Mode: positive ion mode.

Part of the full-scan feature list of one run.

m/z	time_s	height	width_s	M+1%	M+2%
628.584	1050	3.2e1	4	-	-
574.527	1050	2.9e1	6	-	-
670.612	1051	2.2e1	3	-	-
643.585	1051	2.2e1	11	-	-
685.644	1051	1.9e1	4	-	-
173.080	1051	1.6e1	6	-	-
555.461	1051	1.5e1	6	-	-
593.570	1051	3.4e1	9	-	-
570.471	1051	1.9e1	3	-	-
546.507	1052	1.5e1	4	-	-
678.670	1052	2.9e1	4	-	-
511.491	1052	1.3e1	10	-	-
494.480	1052	1.2e1	5	-	-
775.728	1052	1.1e1	3	-	-
581.579	1053	3.6e1	7	-	-
553.539	1053	3.1e1	8	-	-
674.665	1053	3.1e1	3	-	-
673.633	1053	2.9e1	9	-	-
667.641	1053	2.3e1	4	-	-
571.500	1053	1.8e1	7	-	-
519.450	1053	1.2e1	3	-	-
136.026	1053	1.1e1	7	-	-
694.670	1053	3.5e1	4	-	-
554.562	1053	3.0e1	4	-	-
540.544	1053	3.0e1	5	-	-
675.650	1053	2.8e1	5	-	-
589.540	1054	2.8e1	4	-	-
689.676	1054	2.2e1	7	-	-
399.314	1054	1.4e1	3	-	-
259.153	1054	1.2e1	5	-	-
663.658	1054	3.4e1	4	-	-
602.554	1054	3.1e1	3	-	-
615.550	1054	2.3e1	8	-	-
537.513	1054	2.2e1	9	-	-
651.671	1054	2.1e1	5	-	-
727.690	1054	1.2e1	2	-	-
851.719	1054	6.1e0	5	-	-
551.525	1055	2.6e1	6	-	-
659.611	1055	2.4e1	4	-	-
684.620	1055	2.3e1	5	-	-
